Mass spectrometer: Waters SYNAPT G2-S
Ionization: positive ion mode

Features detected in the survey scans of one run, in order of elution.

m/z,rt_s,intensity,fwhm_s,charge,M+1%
115.020,1031,1.1e3,13,-,-
982.236,1031,1.7e3,7,-,-
446.035,1035,1.2e3,45,-,-
1170.288,1038,2.3e3,18,-,-
1056.246,1039,1.9e3,17,-,-
1172.295,1039,1.3e3,2,-,-
141.034,1039,1.2e3,16,-,-
1054.237,1043,1.3e3,3,-,-
1172.286,1045,1.2e3,7,-,-
536.142,1053,2.0e3,50,-,-
1021.255,1053,9.1e2,17,-,-
501.032,1053,1.3e3,110,-,-
947.240,1053,1.2e3,17,-,-
1172.284,1056,9.6e2,6,-,-
1056.258,1057,9.0e2,5,-,-
947.232,1063,9.6e2,4,-,-
537.142,1063,1.1e3,9,-,-
499.036,1065,1.6e3,43,-,-
761.188,1067,1.3e3,2,-,-
448.032,1069,9.5e2,24,-,-
497.039,1069,1.4e3,33,-,-
1021.265,1069,9.6e2,4,1,63
980.236,1070,1.8e3,6,-,-
1054.253,1070,1.1e3,2,-,-
115.019,1070,1.0e3,26,-,-
1056.251,1075,1.4e3,5,-,-
873.232,1075,8.8e2,4,1,88
834.199,1077,2.5e3,34,-,-
762.185,1079,1.0e3,13,-,-
875.223,1079,1.1e3,12,-,-
874.226,1084,1.2e3,39,-,-
115.019,1084,9.2e2,16,-,-
909.222,1084,8.8e2,2,-,-
906.216,1086,2.4e3,15,-,-
834.199,1086,2.4e3,69,-,-
1095.269,1086,9.0e2,6,-,-
444.039,1086,1.3e3,8,-,-
832.203,1087,3.1e3,5,-,-
909.224,1087,9.1e2,6,-,-
1129.262,1090,1.6e3,25,-,-
305.292,1090,1.1e3,22,-,-
538.140,1091,1.1e3,11,-,-
1131.259,1093,1.0e3,6,-,-
214.248,1094,9.1e2,4,-,-
875.223,1094,1.1e3,3,-,-
949.246,1095,8.9e2,13,-,-
947.246,1096,1.2e3,5,-,-
1097.262,1097,9.6e2,2,-,-
949.239,1098,1.3e3,25,-,-
1021.256,1098,1.2e3,21,-,-
1128.264,1098,1.2e3,11,-,-
1022.255,1100,1.2e3,4,-,-
1097.273,1100,1.2e3,9,-,-
1021.252,1106,1.1e3,4,-,-
1130.271,1106,8.8e2,3,-,-
1057.245,1106,1.2e3,35,-,-
835.200,1106,1.3e3,16,-,-
906.216,1108,2.7e3,18,-,-
1095.271,1108,1.0e3,7,-,-
1096.272,1109,1.0e3,10,-,-
874.226,1110,1.4e3,8,-,-
448.032,1110,9.2e2,18,-,-
1097.260,1110,1.1e3,1,-,-
538.140,1110,9.6e2,26,-,-
499.036,1112,1.7e3,54,-,-
1021.256,1112,1.3e3,11,-,-
948.240,1113,1.5e3,29,-,-
1095.263,1113,9.8e2,6,-,-
1022.267,1114,1.1e3,6,-,-
874.222,1115,1.0e3,5,-,-
1096.278,1117,9.0e2,5,-,-
1056.232,1119,9.1e2,3,-,-
1129.265,1121,1.3e3,6,-,-
499.037,1121,1.3e3,5,-,-
1022.257,1122,1.5e3,17,-,-
1055.255,1126,1.1e3,5,-,-
1022.250,1126,1.2e3,6,-,-
161.041,1127,1.0e3,15,-,-
501.032,1128,1.3e3,18,-,-
115.019,1130,9.7e2,11,-,-
981.228,1132,1.9e3,5,-,-
497.039,1132,1.6e3,78,-,-
835.201,1132,1.1e3,13,-,-
874.226,1132,1.4e3,29,-,-
982.235,1134,1.4e3,8,-,-
1096.270,1137,9.5e2,15,-,-
1130.262,1137,1.2e3,4,-,-
983.230,1139,1.1e3,14,-,-
907.216,1140,2.2e3,17,-,-
1097.263,1140,9.6e2,2,-,-
237.017,1142,9.8e2,24,-,-
907.215,1147,1.9e3,8,-,-
486.482,1149,1.4e3,5,-,-
537.146,1150,1.0e3,3,-,-
983.231,1152,1.1e3,11,-,-
1057.245,1153,1.3e3,8,-,-
873.224,1154,1.8e3,8,-,-
1097.269,1154,1.3e3,14,-,-
1128.260,1155,1.2e3,20,-,-
1171.288,1155,1.0e3,5,-,-
515.515,1159,1.0e3,10,-,-
1129.262,1160,1.4e3,25,-,-
909.215,1160,1.3e3,9,-,-
1054.246,1160,1.7e3,15,1,102
1170.287,1160,9.2e2,3,-,-
191.068,1161,1.3e3,94,-,-
1021.256,1163,1.6e3,29,-,-
761.184,1163,1.9e3,43,-,-
836.198,1163,9.6e2,10,-,-
1024.255,1165,1.1e3,4,-,-
1098.272,1165,8.8e2,4,-,-
909.205,1168,1.1e3,5,-,-
1171.289,1168,9.2e2,5,-,-
141.034,1169,9.9e2,28,-,-
835.199,1170,1.5e3,11,-,-
983.237,1170,1.1e3,7,1,71
1131.260,1170,1.1e3,5,-,-
1057.253,1171,1.2e3,10,-,-
1024.255,1171,8.8e2,7,-,-
1096.272,1174,1.2e3,14,-,-
161.041,1178,1.0e3,12,-,-
909.221,1178,9.6e2,3,1,36
1057.254,1178,1.0e3,4,-,-
910.213,1180,9.2e2,8,1,39
515.517,1181,9.1e2,12,-,-
442.159,1181,9.1e2,10,-,-
1129.262,1183,1.4e3,12,-,-
446.036,1183,1.4e3,85,-,-
909.215,1183,1.3e3,54,-,-
1054.247,1183,1.8e3,78,-,-
874.232,1183,1.5e3,1,-,-
1095.271,1183,1.3e3,17,-,-
1023.255,1184,1.7e3,68,1,54
983.230,1184,1.3e3,8,-,-
875.228,1185,1.4e3,6,-,-
1097.271,1185,1.3e3,15,-,-
982.243,1192,9.3e2,3,-,-
1131.266,1193,1.0e3,4,-,-
515.516,1194,1.3e3,2,-,-
949.230,1194,9.9e2,1,-,-
688.170,1197,1.2e3,14,-,-
1021.257,1197,1.6e3,12,-,-
1057.246,1197,1.1e3,18,-,-
835.210,1197,9.3e2,3,-,-
1022.248,1203,1.0e3,2,-,-
948.241,1204,2.1e3,13,-,-
1024.255,1204,1.1e3,4,1,36
762.184,1204,1.0e3,16,-,-
251.027,1206,1.8e3,24,-,-
149.023,1206,1.2e3,26,-,-
1095.272,1207,1.2e3,23,-,-
949.239,1211,1.8e3,18,-,-
762.187,1211,1.0e3,2,-,-
1022.267,1211,9.6e2,5,-,-
448.033,1211,9.4e2,30,-,-
115.020,1211,9.0e2,7,-,-
1128.257,1211,1.2e3,16,1,72
1057.250,1211,1.1e3,2,-,-
949.244,1213,1.6e3,3,-,-
1096.270,1213,1.4e3,6,-,-
1130.268,1213,1.3e3,5,-,-
1022.256,1213,1.8e3,14,-,-
948.252,1216,1.2e3,3,-,-
149.023,1221,1.5e3,28,-,-
334.326,1221,1.3e3,101,-,-
1130.271,1221,9.1e2,3,-,-
950.240,1221,1.1e3,52,-,-
876.224,1223,1.1e3,14,-,-
799.210,1223,1.1e3,17,-,-
1170.287,1223,1.0e3,13,1,28
1055.253,1224,1.6e3,2,-,-
459.457,1225,9.7e2,12,-,-
1097.278,1225,9.1e2,9,-,-
613.152,1225,1.4e3,3,-,-
688.168,1225,1.2e3,12,-,-
1097.268,1226,1.2e3,12,-,-
1056.252,1227,1.5e3,5,-,-
613.155,1233,1.9e3,27,-,-
980.232,1234,2.5e3,71,-,-
1023.254,1235,1.6e3,28,-,-
1128.262,1236,1.2e3,25,-,-
875.230,1237,1.3e3,2,-,-
1022.258,1237,1.7e3,19,-,-
1171.285,1237,1.1e3,13,1,20
1095.270,1237,1.2e3,15,-,-
1131.262,1237,1.2e3,22,-,-
836.199,1237,9.2e2,18,-,-
876.226,1237,9.9e2,14,-,-
614.153,1238,1.1e3,14,-,-
1055.260,1241,8.8e2,8,-,-
1170.287,1245,9.3e2,21,-,-
909.216,1246,1.2e3,15,-,-
874.226,1246,1.9e3,46,-,-
981.231,1248,2.4e3,82,-,-
1054.247,1252,1.8e3,13,-,-
688.166,1252,1.2e3,10,-,-
1055.247,1255,2.1e3,62,-,-
1024.254,1255,1.2e3,11,-,-
1171.285,1255,9.3e2,10,-,-
1021.256,1256,1.9e3,41,-,-
1096.271,1257,1.3e3,14,1,97
1095.279,1262,1.0e3,7,-,-
1170.288,1262,9.8e2,16,-,-
947.240,1263,2.2e3,75,-,-
876.225,1265,9.2e2,31,-,-
614.154,1266,9.5e2,9,-,-
980.232,1266,2.2e3,43,-,-
1097.267,1266,1.2e3,6,-,-
761.184,1267,2.1e3,19,-,-
948.242,1267,2.2e3,28,-,-
909.215,1268,1.3e3,31,-,-
1054.246,1268,2.0e3,34,-,-
875.224,1268,1.8e3,57,-,-
873.225,1269,2.4e3,73,-,-
947.240,1271,2.2e3,25,-,-
1170.296,1272,1.0e3,5,-,-
1131.267,1276,9.4e2,9,-,-
538.143,1276,1.1e3,10,-,-
1129.249,1277,1.1e3,1,-,-
982.230,1277,2.2e3,50,-,-
1097.265,1277,1.1e3,7,1,60
799.210,1281,1.0e3,14,-,-
835.190,1282,9.5e2,1,-,-
1022.257,1282,1.7e3,15,-,-
1058.246,1283,9.3e2,3,1,36
761.191,1283,1.5e3,2,-,-
1054.251,1283,1.5e3,10,-,-
1097.272,1283,1.4e3,11,-,-
1131.261,1289,9.0e2,15,-,-
799.211,1291,1.0e3,8,-,-
1022.262,1293,1.5e3,3,-,-
1128.268,1298,1.0e3,6,-,-
981.242,1307,9.4e2,1,-,-
835.207,1307,9.8e2,2,-,-
983.220,1308,1.0e3,3,-,-
1129.254,1309,1.1e3,4,-,-
1131.259,1309,1.0e3,13,-,-
1095.281,1311,9.3e2,11,-,-
1054.247,1312,1.6e3,16,-,-
981.237,1318,1.7e3,6,-,-
876.223,1319,9.6e2,30,-,-
909.207,1323,1.1e3,5,-,-
762.183,1324,1.1e3,4,-,-
799.211,1324,1.1e3,17,-,-
1170.284,1326,9.4e2,17,-,-
909.214,1327,1.3e3,18,-,-
1171.285,1327,1.2e3,13,-,-
1024.254,1327,1.0e3,26,1,42
950.239,1327,1.2e3,24,1,30
874.226,1329,2.3e3,46,-,-
688.166,1329,1.3e3,9,-,-
1095.278,1333,1.1e3,10,-,-
1023.261,1337,1.4e3,5,1,32
835.207,1339,1.1e3,2,-,-
1021.255,1339,1.8e3,53,-,-
688.169,1341,9.5e2,15,-,-
1096.272,1344,1.4e3,9,-,-
1129.269,1344,1.1e3,5,-,-
799.210,1344,9.8e2,10,-,-
981.231,1345,2.2e3,35,-,-
1023.254,1351,1.9e3,71,-,-
1096.270,1351,1.5e3,37,-,-
1057.245,1354,1.4e3,12,-,-
1098.269,1354,9.6e2,7,-,-
1169.283,1354,9.1e2,8,-,-
949.239,1355,1.9e3,31,-,-
1128.260,1355,1.4e3,48,-,-
515.515,1355,1.2e3,55,-,-
442.158,1360,1.0e3,9,-,-
538.140,1361,1.5e3,63,-,-
1056.250,1361,1.5e3,4,-,-
688.168,1361,1.1e3,37,-,-
949.228,1361,9.7e2,4,1,36
1129.262,1361,1.6e3,39,-,-
1170.283,1364,9.9e2,21,-,-
1054.246,1365,1.9e3,58,-,-
614.153,1368,8.8e2,7,-,-
800.210,1371,8.8e2,14,-,-
981.232,1371,2.2e3,40,-,-
875.224,1375,1.6e3,70,-,-
1055.247,1375,2.1e3,35,-,-
983.229,1376,1.4e3,63,-,-
799.209,1379,1.0e3,20,-,-
1021.255,1380,1.7e3,39,-,-
950.239,1381,1.5e3,2,-,-
1097.268,1381,1.3e3,10,-,-
149.023,1381,1.5e3,24,1,13
1022.256,1381,2.0e3,74,-,-
1024.255,1381,1.0e3,16,-,-
874.226,1385,1.9e3,42,-,-
949.245,1385,1.7e3,9,-,-
1023.258,1385,1.5e3,8,-,-
444.038,1385,8.8e2,28,-,-
501.032,1386,9.1e2,14,-,-
1171.284,1386,1.0e3,21,-,-
1023.247,1390,1.2e3,5,-,-
1095.271,1391,1.4e3,6,-,-
799.210,1391,9.2e2,33,-,-
1097.268,1392,1.2e3,5,-,-
1131.260,1392,1.0e3,8,-,-
688.164,1392,9.2e2,3,-,-
835.199,1395,1.5e3,41,-,-
909.215,1396,1.6e3,45,-,-
949.245,1398,1.2e3,3,-,-
835.209,1399,1.1e3,5,-,-
1097.268,1402,1.4e3,21,-,-
336.087,1406,1.2e3,36,-,-
688.169,1406,9.8e2,13,-,-
1170.284,1406,1.1e3,14,-,-
950.239,1407,1.1e3,42,-,-
1056.246,1409,2.0e3,16,-,-
613.155,1409,2.2e3,187,1,16
149.023,1409,1.4e3,10,-,-
1098.268,1409,9.0e2,2,-,-
983.217,1409,1.1e3,2,-,-
1096.260,1409,1.0e3,5,-,-
980.231,1411,2.3e3,37,-,-
515.515,1411,1.3e3,11,-,-
761.184,1412,2.2e3,60,-,-
1129.260,1412,1.4e3,5,-,-
949.239,1412,1.8e3,44,-,-
876.223,1412,1.0e3,3,-,-
981.232,1413,2.5e3,19,1,90
950.245,1421,9.4e2,5,-,-
499.035,1421,1.1e3,10,-,-
906.219,1422,2.7e3,2,-,-
835.200,1422,1.6e3,17,-,-
1096.270,1422,1.3e3,12,-,-
1054.259,1426,9.1e2,5,-,-
688.168,1427,1.1e3,11,-,-
909.215,1433,1.5e3,16,-,-
1096.278,1433,1.4e3,2,-,-
983.237,1433,1.1e3,4,1,69
688.167,1437,9.1e2,17,-,-
1131.261,1438,9.5e2,19,-,-
950.240,1441,9.3e2,11,-,-
1170.290,1441,9.8e2,3,1,83
1054.258,1448,8.8e2,4,-,-
909.214,1452,1.3e3,26,-,-
1054.246,1452,2.2e3,37,-,-
1129.262,1452,1.3e3,9,-,-
799.210,1452,9.4e2,11,1,54
1022.256,1453,1.7e3,51,-,-
1024.254,1453,1.0e3,7,-,-
1170.287,1453,9.7e2,25,-,-
982.231,1454,2.2e3,29,1,36
949.230,1463,9.6e2,7,-,-
1130.271,1464,1.2e3,8,-,-
1096.272,1466,1.3e3,5,-,-
949.240,1467,1.7e3,12,-,-
237.052,1469,8.8e2,24,-,-
1098.270,1469,1.1e3,16,-,-
1023.262,1473,1.3e3,5,-,-
688.175,1480,9.2e2,6,-,-
1022.262,1482,1.1e3,4,-,-
1128.251,1482,1.0e3,10,-,-
687.170,1483,2.5e3,12,-,-
1170.288,1483,9.6e2,17,-,-
876.220,1483,1.0e3,3,-,-
983.231,1484,1.5e3,29,1,54
